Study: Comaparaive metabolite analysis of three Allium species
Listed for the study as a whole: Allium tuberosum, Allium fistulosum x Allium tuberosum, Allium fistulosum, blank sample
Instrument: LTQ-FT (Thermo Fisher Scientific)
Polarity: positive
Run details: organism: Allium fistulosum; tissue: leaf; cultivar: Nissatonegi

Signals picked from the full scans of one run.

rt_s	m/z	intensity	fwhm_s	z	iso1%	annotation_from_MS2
1494	457.207	6.2e5	9	1	24
1494	552.153	2.3e5	9	1	22
1497	1193.596	3.8e5	8	1	59
1503	224.012	1.3e5	10	-	-
1505	474.233	1.6e5	21	-	-
1509	235.180	2.2e5	16	-	-
1518	224.012	1.6e5	22	1	7
1521	486.140	2.9e5	11	1	18
1527	454.113	6.9e5	10	1	14
1527	224.012	1.5e5	6	-	-
1527	241.074	1.3e5	35	1	8
1529	235.180	2.4e5	18	-	-
1532	1031.542	1.6e5	11	1	51
1532	224.012	1.2e5	13	-	-
1540	544.127	1.5e5	19	-	-
1544	1079.266	9.3e5	12	1	57
1546	235.180	2.8e5	39	-	-
1546	456.129	2.3e5	10	1	10
1554	1109.276	6.8e5	14	1	56
1566	1139.286	2.4e5	10	1	63
1571	241.075	1.3e5	11	-	-
1582	1079.266	4.6e5	10	1	56
1592	1109.277	2.6e5	11	1	56
1594	807.345	8.7e5	9	1	44
1595	576.099	1.2e5	35	-	-
1597	235.181	2.9e5	7	-	-
1603	235.180	3.3e5	10	-	-
1603	1149.859	2.2e5	10	1	25
1603	1150.060	2.1e5	10	-	-
1603	1150.260	2.0e5	12	-	-
1603	1149.658	1.9e5	9	1	46
1603	1150.461	1.8e5	9	-	-
1603	1423.591	1.5e5	12	2	114
1605	224.186	1.2e5	10	-	-
1608	235.181	3.0e5	8	-	-
1608	241.074	1.5e5	49	-	-
1616	518.111	1.7e5	20	1	14
1618	807.344	1.4e5	11	1	34
1624	241.075	1.3e5	7	1	14
1633	241.075	1.4e5	7	-	-
1637	241.074	1.6e5	15	-	-
1640	235.181	2.5e5	6	-	-
1643	235.180	3.1e5	33	-	-
1645	893.344	1.3e5	10	1	46
1653	241.074	1.6e5	20	1	9
1655	235.181	2.9e5	12	1	18
1658	235.180	3.2e5	15	1	16
1665	235.181	2.9e5	7	-	-
1670	1103.604	1.6e5	30	-	-
1672	1103.103	2.9e5	26	1	15
1672	241.074	1.8e5	10	-	-
1674	1102.852	2.0e5	26	2	110
1677	241.074	1.6e5	5	1	9
1677	314.139	1.6e5	10	1	22
1679	221.066	1.3e5	11	-	-
1684	241.074	2.0e5	11	-	-
1688	380.032	1.6e5	44	-	-
1692	608.071	1.2e5	20	-	-
1702	344.149	6.2e5	12	1	22
1705	241.074	1.9e5	24	1	9
1705	380.033	1.3e5	8	-	-
1709	235.180	3.1e5	22	-	-
1712	241.074	2.1e5	5	-	-
1719	235.181	3.0e5	11	-	-
1719	241.074	2.0e5	11	-	-
1719	550.083	1.7e5	10	-	-
1721	378.036	3.1e5	7	-	-
1725	235.180	3.1e5	14	-	-
1728	241.074	2.1e5	18	-	-
1730	235.181	3.1e5	6	-	-
1745	235.180	3.3e5	18	1	16
1748	241.075	1.9e5	7	-	-
1759	235.180	3.1e5	21	-	-
1761	457.115	2.1e5	9	1	19
1761	241.075	2.0e5	7	-	-
1772	241.075	2.2e5	7	-	-
1775	235.180	3.0e5	13	-	-
1779	241.075	2.2e5	7	-	-
1785	378.036	3.3e5	7	-	-
1787	241.075	2.2e5	8	-	-
1788	235.181	3.4e5	13	1	17
1788	474.142	2.0e5	11	1	17
1798	235.181	2.6e5	7	-	-
1802	235.180	3.3e5	28	-	-
1805	235.181	2.7e5	7	-	-
1807	235.181	2.6e5	7	-	-
1813	241.074	2.5e5	33	-	-
1816	235.180	3.0e5	15	-	-
1822	241.074	2.5e5	9	-	-
1827	241.075	2.4e5	7	-	-
1829	235.180	3.3e5	13	1	12
1835	241.075	2.5e5	7	-	-
1846	235.180	3.2e5	19	1	15
1846	241.074	2.6e5	13	1	6
1850	315.094	1.9e5	8	-	-
1853	241.074	2.6e5	14	-	-
1859	235.180	3.1e5	25	-	-
1879	224.012	1.2e5	23	-	-
1882	235.180	3.2e5	15	1	17
1886	241.075	2.5e5	8	-	-
1888	810.415	6.3e5	1288	-	-
1888	380.032	1.8e5	250	-	-
1888	282.101	1.2e5	77	-	-
1897	241.075	2.6e5	7	-	-
1901	235.181	2.6e5	7	-	-
1903	224.012	1.2e5	14	-	-
1908	241.075	3.1e5	7	-	-
1913	241.074	3.0e5	11	-	-
1923	235.181	2.9e5	7	-	-
1930	235.181	2.6e5	7	-	-
1930	241.075	2.5e5	7	-	-
1933	235.180	3.1e5	16	-	-
1937	282.101	1.2e5	13	-	-
1941	241.074	3.1e5	24	1	7
1943	235.181	2.8e5	10	-	-
1947	235.180	3.2e5	21	-	-
1950	224.012	1.2e5	37	-	-
1954	811.418	2.3e5	1286	-	-
1958	235.180	3.1e5	13	-	-
1965	241.074	3.1e5	22	-	-
1971	282.101	1.2e5	8	-	-
1975	241.074	3.2e5	6	1	6
1979	241.074	3.2e5	9	-	-
1983	282.101	1.2e5	7	-	-
1986	314.269	2.2e5	9	1	26
1986	282.101	1.4e5	38	-	-
1989	235.181	3.0e5	7	-	-
1993	241.074	3.4e5	25	-	-
1993	235.180	3.2e5	31	-	-
1997	810.917	5.0e5	1288	-	-
1997	235.181	2.8e5	7	-	-
1997	316.284	1.5e5	9	1	28
2006	224.012	1.4e5	68	-	-
2021	316.284	1.3e6	9	1	27
2023	241.075	3.5e5	11	-	-
2028	235.180	3.4e5	13	-	-
2028	1046.327	1.6e5	24	2	103
2030	315.093	4.0e5	184	-	-
2030	848.247	2.1e5	26	-	-
2030	1046.578	1.9e5	22	-	-
2030	847.846	1.2e5	22	1	48
2032	848.448	1.8e5	17	-	-
2034	848.047	2.1e5	18	1	11
2036	609.291	1.1e5	31	-	-
2038	241.074	3.6e5	8	-	-
2038	235.181	3.1e5	12	-	-
2041	235.180	3.3e5	13	1	16
2041	316.284	2.2e5	11	1	29	C18H38NO3+
2043	224.012	1.3e5	27	-	-
2049	241.074	3.7e5	19	-	-
2064	241.075	3.5e5	9	-	-
2066	282.101	1.6e5	65	-	-
2066	224.012	1.4e5	43	-	-
2068	235.180	3.5e5	20	-	-
2068	316.285	2.7e5	9	1	26
2070	315.094	4.0e5	12	-	-
2071	235.181	3.4e5	14	-	-
2073	1349.750	3.2e5	25	3	217
2073	1026.294	3.0e5	23	2	102
2073	1013.566	2.2e5	23	-	-
2073	282.101	1.9e5	38	-	-
2075	1013.065	4.1e5	20	-	-
2075	1012.814	3.3e5	23	2	99
2075	1026.545	2.9e5	25	1	25
2075	821.236	2.7e5	20	1	24
2075	821.437	2.7e5	21	-	-
2075	821.838	1.5e5	27	-	-
2075	1012.563	1.5e5	18	-	-
2075	821.036	1.2e5	25	1	69
2077	241.075	3.2e5	7	-	-
2077	821.637	2.6e5	22	-	-
2077	1026.044	1.4e5	22	-	-
2078	235.180	3.6e5	11	-	-
2078	224.012	1.3e5	7	-	-
2080	1027.045	2.0e5	20	-	-
2084	241.074	3.9e5	38	-	-
2086	315.093	4.3e5	22	-	-
2088	235.181	3.6e5	15	-	-
2088	241.075	3.5e5	7	-	-
2091	224.012	1.5e5	11	-	-
2095	235.181	3.1e5	6	-	-
2099	224.012	1.2e5	9	-	-
2108	235.181	2.9e5	17	-	-
2110	241.075	3.9e5	7	-	-
2114	241.074	3.7e5	28	-	-
2114	235.180	3.2e5	17	-	-
2119	235.181	3.0e5	10	-	-
2125	241.074	4.1e5	22	1	13
2125	235.180	3.6e5	14	-	-
2127	316.092	1.2e5	44	-	-
2129	282.101	1.7e5	44	-	-
2129	1201.650	1.4e5	23	2	136
2129	1202.402	1.2e5	23	-	-
2131	972.705	2.0e5	22	-	-
2131	972.505	1.9e5	22	-	-
2131	1201.900	1.8e5	25	1	25
2131	972.906	1.5e5	22	-	-
2131	972.304	1.4e5	20	-	-
2133	1215.379	1.4e5	23	1	26
2136	241.075	3.7e5	14	1	9
2138	224.012	1.5e5	29	-	-
2141	235.180	3.6e5	30	-	-
2143	318.300	8.8e5	9	1	17
2148	241.074	3.6e5	14	-	-
2152	376.039	4.1e5	13	-	-
2154	235.180	3.7e5	10	1	16
2161	235.180	3.7e5	21	1	2
2165	316.092	1.2e5	27	-	-
2169	235.181	3.7e5	7	-	-
2174	235.181	4.0e5	13	-	-
2174	599.410	1.3e5	31	-	-
2178	677.374	2.5e5	12	1	39
2180	1031.543	6.4e5	12	1	55
2180	235.180	4.0e5	21	-	-
2180	563.748	3.1e5	12	2	59
2185	235.181	3.8e5	8	-	-
2187	378.035	4.1e5	421	-	-
2201	253.086	7.1e6	12	1	2
2201	505.164	1.6e6	10	1	48
2201	254.089	1.2e6	12	1	6
2201	605.088	1.6e5	13	1	32
2201	658.162	1.6e5	12	2	93
2202	253.088	7.5e5	12	1	4
2202	253.082	7.1e5	12	1	10
2202	253.084	4.9e5	12	1	15
2202	235.180	3.4e5	18	-	-
2202	639.257	2.3e5	8	1	59
2202	861.358	1.6e5	15	1	54
2206	266.232	2.4e5	11	-	-
2206	253.089	1.5e5	8	1	23
2207	249.206	1.6e5	10	1	21
2213	266.232	2.4e5	16	1	24
2215	249.206	2.1e5	16	-	-
2215	599.410	1.3e5	40	1	45
2218	315.093	5.6e5	140	-	-
2221	235.181	3.3e5	7	-	-
2231	235.181	5.0e5	30	1	16
2231	869.491	4.7e5	15	1	57
2231	1042.510	3.3e5	10	2	115
2231	1015.523	2.1e5	17	1	56
2231	397.310	1.7e5	12	1	38
2231	1115.474	1.5e5	18	1	59
2231	601.235	1.4e5	12	1	23
2233	1015.549	1.1e6	15	1	51
2233	576.264	6.9e5	15	2	61
2233	723.432	5.8e5	12	1	41
2233	1032.577	2.1e5	15	1	55
2258	235.180	3.8e5	21	1	16
2285	235.180	4.2e5	29	-	-
2301	235.181	3.8e5	10	-	-
2305	885.485	2.0e5	12	1	44
2311	235.180	4.7e5	25	1	15
2311	723.431	2.1e5	14	1	42
2311	503.235	1.6e5	14	2	63
2313	869.490	4.4e5	14	1	52
2320	599.410	9.8e5	15	1	37
2322	346.332	1.7e5	8	1	22
2325	316.093	1.5e5	91	-	-
2335	235.180	4.3e5	20	-	-
2337	315.093	6.8e5	120	-	-
2348	855.474	2.1e5	13	1	46
2348	478.293	1.5e5	11	1	27
2348	723.432	1.4e5	13	1	40
2350	235.181	4.8e5	9	1	14
2350	615.405	1.4e5	17	1	39
2352	316.093	1.6e5	59	-	-
2362	235.181	4.4e5	13	-	-
2362	520.340	1.6e5	11	1	33
2369	376.039	5.6e5	11	-	-
2369	235.180	4.4e5	31	1	2
2369	609.291	1.2e5	72	-	-
2389	315.093	7.5e5	17	-	-
2400	235.181	4.3e5	7	1	16
2402	520.340	1.6e5	11	1	27
2403	235.180	4.5e5	18	1	16
2414	235.180	4.7e5	15	-	-
2426	316.093	1.7e5	58	-	-
2433	235.181	4.7e5	28	-	-
2437	463.131	2.6e5	186	-	-
2442	315.093	7.9e5	54	-	-
2446	415.211	3.0e5	9	1	36
2446	432.238	1.2e5	11	1	36
2448	315.093	8.1e5	8	-	-
2448	235.181	5.2e5	23	1	14
2448	1023.487	2.4e5	13	1	67
2455	515.322	2.4e5	11	1	19
2455	497.311	1.8e5	11	-	-
2461	235.181	4.5e5	14	1	16
2465	390.112	1.2e5	178	-	-
2467	315.093	8.4e5	28	-	-
2480	235.181	4.0e5	13	1	19
2487	315.093	8.3e5	11	1	23
2489	609.292	1.3e5	339	-	-
2491	599.410	1.1e6	10	1	35
2491	599.401	2.3e5	14	-	-
2492	515.322	1.4e5	10	1	17
2494	235.181	4.9e5	10	-	-
2501	235.181	4.7e5	9	1	2
2507	235.181	5.0e5	9	1	2
2507	496.340	1.4e5	13	1	37
2512	315.093	8.9e5	36	1	10
2520	235.181	4.9e5	15	-	-
2525	316.093	2.0e5	44	1	6
2531	235.181	4.7e5	14	1	17
2535	315.093	9.0e5	27	-	-
2535	317.090	1.2e5	20	-	-
2543	599.410	1.8e5	14	1	30
2547	235.181	5.3e5	20	-	-
2567	235.181	5.9e5	31	-	-
2575	583.415	3.7e6	12	1	45
2575	389.113	4.5e5	12	-	-
2576	235.181	5.2e5	9	1	2
2576	584.410	2.0e5	14	-	-
2578	583.397	2.0e5	12	-	-
2591	463.131	4.0e5	147	-	-
2595	235.181	6.5e5	11	-	-
2603	1137.675	3.1e5	48	-	-
2607	463.131	3.9e5	31	-	-
2607	1138.009	2.3e5	52	1	13
2609	1137.006	1.6e5	48	3	203
2611	1138.343	1.4e5	50	-	-
2628	235.181	6.3e5	30	-	-
2656	235.181	6.1e5	10	-	-
2656	463.131	4.5e5	43	-	-
2656	390.112	1.6e5	180	-	-
2673	235.181	5.9e5	10	1	2
2679	390.112	1.6e5	15	-	-
2679	464.131	1.3e5	31	-	-
2682	235.181	5.8e5	8	-	-
2686	235.181	7.2e5	18	-	-
2690	379.039	1.1e5	797	-	-
2706	463.131	5.1e5	33	1	29
2708	390.112	1.8e5	37	-	-
2712	380.032	2.6e5	751	-	-
2716	235.181	6.0e5	8	1	18
2723	601.427	2.6e5	10	1	44
2723	390.112	1.6e5	11	-	-
2723	932.634	1.2e5	66	-	-
2725	235.181	6.8e5	8	-	-
2729	753.554	2.6e5	69	1	49
2729	1139.656	1.2e5	102	1	64
2733	1123.682	1.8e5	115	-	-
2735	389.112	5.5e5	164	-	-
2735	591.500	1.9e5	69	1	40
2737	235.181	7.9e5	15	-	-
2737	915.606	1.4e5	71	1	54
2739	376.040	8.0e5	8	-	-
2739	464.131	1.4e5	28	-	-
2742	235.181	7.3e5	11	1	16
2742	1124.685	1.2e5	113	-	-
2750	235.181	6.3e5	7	1	2
2757	389.114	5.3e5	15	-	-
2757	954.619	2.8e5	100	1	55
2759	378.035	7.4e5	759	1	18
2763	235.181	6.7e5	7	1	14
2764	376.038	8.8e5	36	-	-
2764	775.522	1.9e5	78	1	52
2766	379.039	1.4e5	35	-	-
2772	235.181	5.9e5	7	-	-
2772	614.477	1.4e5	80	-	-
2772	937.570	1.4e5	80	-	-
2773	775.538	1.4e6	84	1	50
2773	937.592	9.8e5	86	1	57
2773	380.033	2.8e5	9	1	17
2773	390.112	1.7e5	25	-	-
2775	1118.730	1.3e5	86	-	-
2781	235.181	5.6e5	15	-	-
2783	613.484	2.0e6	84	1	42
2783	613.474	3.3e5	80	-	-
2783	1101.702	1.7e5	82	1	69
2784	389.112	6.4e5	35	-	-
2784	235.181	5.5e5	7	-	-
2786	654.512	1.4e5	82	-	-
2788	777.546	1.9e5	82	-	-
2788	968.636	1.8e5	42	1	54
2793	389.112	6.0e5	11	1	31
2795	463.132	5.9e5	319	1	29
2799	235.181	5.9e5	16	1	15
2801	380.033	2.9e5	53	-	-
2801	583.417	2.7e5	13	1	56
2801	601.427	1.5e5	13	1	41
2803	376.038	8.6e5	75	-	-
2814	235.181	6.9e5	20	1	13
2814	379.039	1.4e5	89	-	-
2817	465.128	1.2e5	276	1	17
2828	464.131	1.4e5	24	-	-
2830	753.554	2.2e5	49	1	50
2834	235.181	8.0e5	25	1	14
2834	380.033	2.6e5	23	-	-
2835	591.500	1.8e5	46	1	38
2842	236.184	1.2e5	31	-	-
2856	235.181	7.3e5	6	1	17
2866	380.033	2.4e5	19	-	-
2871	235.181	7.9e5	6	1	15
2871	376.039	7.8e5	8	-	-
2871	601.427	4.6e5	52	-	-
2872	380.033	2.3e5	5	-	-
2878	602.430	2.2e5	50	-	-
2882	380.033	2.6e5	12	-	-
2882	609.292	1.2e5	66	1	27
